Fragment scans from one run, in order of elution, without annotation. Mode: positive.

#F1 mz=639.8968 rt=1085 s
369.3103 : 100
351.3000 : 94
352.2838 : 44
365.3157 : 43
387.3196 : 33
385.3416 : 31
383.3242 : 31
370.3131 : 30
352.3042 : 22
237.2208 : 20

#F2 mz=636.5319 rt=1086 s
369.3107 : 100
351.2998 : 83
365.3164 : 38
352.2844 : 32
387.3197 : 31
593.4910 : 31
383.3262 : 28
366.2986 : 20
495.4770 : 20
269.2834 : 19

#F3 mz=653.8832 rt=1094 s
383.3258 : 100
365.3151 : 88
366.3000 : 39
401.3353 : 33
366.3168 : 32
385.3403 : 26
384.3280 : 26
622.5153 : 20
347.3044 : 15
635.5695 : 14

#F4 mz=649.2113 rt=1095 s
509.4919 : 100
383.3255 : 96
365.3159 : 84
269.2829 : 53
605.4896 : 49
385.3408 : 42
366.2996 : 33
510.4945 : 31
401.3374 : 26
606.4946 : 21

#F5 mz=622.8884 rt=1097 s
255.2685 : 100
269.2837 : 87
579.4724 : 86
580.4765 : 35
271.2624 : 31
369.2389 : 30
285.2782 : 19
481.4950 : 16
256.2721 : 16
365.2453 : 14

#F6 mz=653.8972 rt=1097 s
365.3156 : 100
383.3250 : 87
366.3012 : 41
401.3357 : 30
347.3051 : 26
384.3280 : 24
385.3419 : 20
367.3027 : 14
251.2357 : 13
510.4929 : 12

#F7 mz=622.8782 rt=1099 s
579.4726 : 100
269.2838 : 94
255.2687 : 93
580.4780 : 45
271.2633 : 41
369.2392 : 29
285.2790 : 27
256.2715 : 23
270.2877 : 23
383.2543 : 18

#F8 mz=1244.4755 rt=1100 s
622.5151 : 100
623.5189 : 40
579.4726 : 29
580.4768 : 12
624.5237 : 10
269.2842 : 8
581.4828 : 4
255.2688 : 3
636.5305 : 3
481.4996 : 2

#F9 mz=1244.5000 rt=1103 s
622.5157 : 100
623.5181 : 41
579.4739 : 31
580.4771 : 17
624.5223 : 14
255.2693 : 5
581.4801 : 5
271.2649 : 4
481.4984 : 3
269.2823 : 3

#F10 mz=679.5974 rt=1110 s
679.5975 : 100
409.3412 : 63
391.3321 : 46
536.5099 : 27
535.5062 : 23
427.3523 : 23
277.2520 : 18
392.3179 : 17
410.3432 : 15
385.3398 : 13

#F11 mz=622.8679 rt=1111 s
255.2684 : 100
579.4736 : 96
269.2835 : 82
580.4778 : 31
369.2390 : 26
271.2626 : 23
256.2696 : 23
285.2781 : 20
481.4962 : 18
270.2863 : 15

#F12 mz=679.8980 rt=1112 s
391.3311 : 100
409.3413 : 98
427.3509 : 47
536.5115 : 47
535.5082 : 45
410.3455 : 33
277.2506 : 26
392.3158 : 26
385.3414 : 23
579.4715 : 20

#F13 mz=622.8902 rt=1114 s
255.2681 : 100
579.4725 : 81
269.2838 : 77
580.4760 : 41
271.2626 : 34
369.2388 : 29
285.2780 : 22
270.2869 : 21
481.4967 : 20
256.2710 : 16

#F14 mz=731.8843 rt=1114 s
590.5489 : 100
572.5378 : 58
304.2999 : 48
591.5500 : 43
364.3199 : 38
588.5685 : 30
588.5364 : 20
589.5687 : 16
573.5413 : 16
570.5573 : 15

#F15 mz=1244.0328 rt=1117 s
622.5149 : 100
579.4727 : 43
623.5178 : 43
580.4771 : 14
624.5205 : 11
679.5926 : 7
269.2839 : 5
535.5027 : 4
255.2691 : 4
536.5123 : 4

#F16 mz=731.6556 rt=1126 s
590.5495 : 100
572.5377 : 48
304.2998 : 40
591.5520 : 34
364.3196 : 28
573.5422 : 20
588.5693 : 15
287.2736 : 12
570.5570 : 9
365.3217 : 8

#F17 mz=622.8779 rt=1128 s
255.2687 : 100
579.4734 : 83
269.2844 : 67
580.4762 : 37
271.2635 : 27
369.2395 : 23
285.2787 : 21
270.2871 : 17
256.2726 : 16
481.4961 : 15

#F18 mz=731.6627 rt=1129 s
590.5496 : 100
572.5388 : 49
304.2992 : 41
591.5526 : 37
364.3202 : 34
573.5433 : 19
588.5701 : 13
588.5323 : 11
570.5594 : 10
589.5726 : 9

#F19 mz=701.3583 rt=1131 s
355.0686 : 100
559.5062 : 72
560.5370 : 38
560.5105 : 36
341.0163 : 34
281.0509 : 32
561.5268 : 26
356.0693 : 24
371.0997 : 24
542.5259 : 22

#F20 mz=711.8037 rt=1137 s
570.4864 : 100
552.4746 : 44
571.4895 : 41
346.2733 : 20
553.4796 : 19
574.5534 : 15
285.2581 : 14
302.2836 : 14
556.5443 : 13
534.4620 : 12

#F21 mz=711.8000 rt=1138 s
570.4869 : 100
552.4758 : 43
571.4901 : 38
346.2735 : 22
534.4647 : 19
553.4795 : 17
285.2573 : 16
572.4955 : 14
302.2842 : 9
574.5547 : 9

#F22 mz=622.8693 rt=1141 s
255.2678 : 100
269.2836 : 78
579.4734 : 71
580.4755 : 36
271.2636 : 28
369.2380 : 26
285.2783 : 24
256.2715 : 18
481.4937 : 17
270.2870 : 14

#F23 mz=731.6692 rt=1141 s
590.5488 : 100
572.5383 : 58
304.2989 : 45
591.5524 : 42
364.3203 : 30
573.5410 : 21
588.5687 : 20
305.3030 : 19
287.2719 : 12
570.5591 : 11

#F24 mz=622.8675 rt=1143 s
255.2682 : 100
579.4717 : 81
269.2839 : 62
580.4747 : 48
369.2404 : 38
271.2624 : 33
285.2789 : 31
365.2415 : 19
481.4948 : 17
270.2870 : 16

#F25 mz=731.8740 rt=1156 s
590.5491 : 100
572.5381 : 53
304.2994 : 50
591.5505 : 48
588.5690 : 37
364.3203 : 32
573.5414 : 31
588.5337 : 20
570.5585 : 15
589.5715 : 15

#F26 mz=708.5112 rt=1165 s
663.4508 : 100
607.3887 : 97
551.3271 : 87
495.2641 : 65
608.3954 : 43
664.4542 : 35
552.3299 : 33
496.2700 : 22
570.4868 : 12
609.3976 : 11

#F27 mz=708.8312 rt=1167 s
663.4517 : 100
607.3880 : 86
551.3268 : 67
495.2639 : 54
664.4543 : 44
608.3916 : 37
552.3287 : 32
609.3969 : 15
496.2672 : 10
553.3313 : 10

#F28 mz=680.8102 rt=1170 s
607.3885 : 100
551.3273 : 97
663.4515 : 72
495.2638 : 66
608.3923 : 43
552.3304 : 35
664.4557 : 35
496.2672 : 27
609.3943 : 14
439.2028 : 10

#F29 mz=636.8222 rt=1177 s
269.2833 : 100
593.4891 : 63
285.2784 : 33
594.4905 : 31
270.2872 : 22
383.2543 : 20
365.2454 : 13
495.5090 : 9
286.2819 : 8
595.4922 : 8

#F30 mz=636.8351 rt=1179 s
269.2832 : 100
593.4878 : 62
594.4900 : 40
270.2860 : 24
383.2546 : 22
285.2782 : 21
495.5109 : 14
211.2415 : 14
241.2524 : 10
271.2912 : 9

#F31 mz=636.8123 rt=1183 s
269.2838 : 100
593.4878 : 71
285.2780 : 33
270.2869 : 23
594.4932 : 21
383.2549 : 18
365.2441 : 10
241.2505 : 9
384.2571 : 9
211.2416 : 8

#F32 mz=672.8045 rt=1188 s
531.4756 : 100
532.4789 : 50
533.4865 : 13
636.5308 : 11
279.2660 : 6
637.5338 : 6
261.2556 : 5
638.5459 : 4

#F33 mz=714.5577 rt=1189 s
574.5534 : 100
572.5007 : 73
556.5427 : 50
554.4921 : 32
573.5070 : 29
304.2990 : 28
575.5581 : 27
557.5480 : 23
555.4927 : 21
348.3266 : 16

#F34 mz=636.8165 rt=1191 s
269.2839 : 100
593.4869 : 57
285.2784 : 40
383.2538 : 22
594.4911 : 21
270.2867 : 17
495.5131 : 13
211.2409 : 11
365.2436 : 11
493.4604 : 10

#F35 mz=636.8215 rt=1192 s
269.2830 : 100
593.4885 : 52
285.2774 : 41
594.4901 : 27
270.2871 : 19
383.2533 : 17
365.2448 : 14
493.4605 : 12
211.2417 : 12
384.2584 : 10

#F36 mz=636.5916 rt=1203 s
269.2838 : 100
593.4875 : 74
493.4594 : 44
285.2775 : 32
270.2878 : 28
494.4635 : 28
594.4924 : 28
383.2534 : 21
241.2526 : 12
286.2806 : 11

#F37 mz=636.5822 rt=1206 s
269.2842 : 100
593.4894 : 66
285.2792 : 38
493.4592 : 35
270.2876 : 27
494.4614 : 27
383.2572 : 19
594.4912 : 15
384.2576 : 14
365.2437 : 13

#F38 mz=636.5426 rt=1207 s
269.2831 : 100
593.4882 : 57
493.4589 : 48
285.2772 : 32
270.2862 : 30
594.4919 : 26
383.2552 : 20
494.4634 : 20
622.5161 : 9
211.2398 : 9

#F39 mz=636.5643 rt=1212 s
269.2829 : 100
593.4867 : 59
493.4605 : 50
270.2878 : 28
494.4631 : 26
285.2791 : 25
594.4924 : 24
383.2557 : 19
211.2443 : 13
365.2434 : 13

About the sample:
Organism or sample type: Sorangium cellulosum
Acquired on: maXis 4G
Sample: extract: culture extract; strain: So ceGT47; medium: H medium; method: auto-MS2
Study: Sorangium cellulosum So ce38 and So ceGT47, various media, auto-MS2 and SPL-MS2
Tags: myxobacteria, Sorangium cellulosum, SPL-MS2
Accession: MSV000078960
